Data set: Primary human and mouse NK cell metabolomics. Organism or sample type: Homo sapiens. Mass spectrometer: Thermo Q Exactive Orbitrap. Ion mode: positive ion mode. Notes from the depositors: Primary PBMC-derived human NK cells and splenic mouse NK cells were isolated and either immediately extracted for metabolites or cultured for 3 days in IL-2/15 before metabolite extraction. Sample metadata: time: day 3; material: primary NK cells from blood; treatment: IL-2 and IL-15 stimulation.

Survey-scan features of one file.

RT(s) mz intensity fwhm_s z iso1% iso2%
506 166.086 1.7e4 104 - - -
506 168.096 1.6e4 132 - - -
506 190.070 1.5e4 29 - - -
506 107.086 1.5e4 471 - - -
506 187.107 1.5e4 35 - - -
506 141.113 1.4e4 46 - - -
506 213.123 1.4e4 36 - - -
506 126.091 1.3e4 87 - - -
506 197.153 1.3e4 36 - - -
506 167.107 1.2e4 32 - - -
509 212.103 1.1e5 35 - - -
509 213.094 9.4e4 77 - - -
509 319.304 8.6e4 26 - - -
509 383.217 8.3e4 35 1 20 -
509 342.167 8.0e4 13 - - -
509 713.238 7.3e4 16 - - -
509 368.135 7.1e4 16 - - -
509 319.504 6.6e4 59 - - -
509 215.094 6.0e4 87 - - -
509 691.255 5.5e4 13 - - -
509 212.108 5.5e4 70 - - -
509 172.116 5.4e4 97 - - -
509 91.029 4.5e4 22 - - -
509 705.247 3.9e4 16 - - -
509 209.154 3.5e4 56 - - -
509 212.078 3.0e4 35 - - -
509 353.206 3.0e4 167 - - -
509 412.192 2.7e4 16 - - -
509 114.066 2.4e4 170 - - -
509 973.662 2.2e4 25 - - -
509 173.132 1.9e4 167 - - -
509 366.372 1.9e4 183 - - -
509 175.148 1.9e4 39 - - -
509 168.065 1.8e4 22 - - -
509 123.080 1.7e4 56 - - -
509 109.065 1.4e4 45 - - -
509 468.095 1.4e4 16 - - -
509 143.039 1.4e4 43 - - -
509 127.087 1.0e4 158 - - -
512 403.083 1.0e5 9 - - -
512 325.042 6.6e4 16 - - -
512 386.102 5.9e4 22 - - -
512 194.117 4.9e4 62 - - -
512 158.081 2.7e4 87 - - -
512 198.209 2.7e4 84 - - -
512 211.169 2.5e4 94 - - -
512 172.096 2.5e4 13 - - -
512 120.081 2.4e4 58 - - -
512 191.066 2.3e4 13 - - -
512 336.325 2.3e4 202 - - -
512 125.107 2.3e4 209 - - -
512 284.053 2.3e4 19 - - -
512 186.221 2.2e4 84 - - -
512 257.149 2.1e4 87 - - -
512 100.022 1.9e4 22 - - -
512 125.071 1.9e4 59 - - -
512 170.081 1.4e4 22 - - -
512 191.128 1.4e4 426 - - -
512 177.054 1.3e4 36 - - -
512 136.076 1.1e4 261 - - -
512 147.084 1.1e4 26 - - -
515 90.092 1.1e5 489 - - -
515 284.994 7.6e4 13 - - -
515 231.097 7.5e4 16 - - -
515 164.067 5.7e4 55 - - -
515 319.705 5.6e4 29 - - -
515 195.025 4.9e4 13 - - -
515 244.190 3.2e4 97 - - -
515 215.113 2.4e4 16 - - -
515 415.210 1.9e4 138 - - -
515 157.097 1.8e4 146 - - -
515 118.065 1.8e4 202 - - -
515 124.039 1.4e4 55 - - -
515 208.170 1.4e4 161 - - -
515 240.142 1.2e4 40 - - -
515 212.060 1.1e4 23 - - -
519 608.087 1.1e5 13 1 17 -
519 265.008 4.8e4 13 - - -
519 138.055 4.2e4 19 - - -
519 262.103 2.6e4 13 - - -
519 198.185 1.9e4 87 - - -
519 139.086 1.1e4 23 - - -
522 472.000 5.7e4 13 - - -
522 630.070 5.6e4 16 - - -
522 450.004 4.5e4 16 - - -
522 639.123 3.0e4 13 - - -
522 278.086 2.6e4 13 - - -
522 303.177 2.6e4 23 - - -
522 468.015 1.9e4 20 - - -
522 268.103 1.3e4 39 - - -
522 141.091 1.1e4 20 - - -
522 111.075 1.1e4 20 - - -
522 142.123 9.9e3 27 - - -
522 161.096 9.1e3 27 - - -
522 204.066 7.7e3 20 - - -
525 244.079 6.5e4 17 - - -
525 144.982 4.5e4 345 - - -
525 405.199 2.9e4 40 - - -
525 243.032 2.8e4 13 - - -
525 232.140 2.7e4 14 - - -
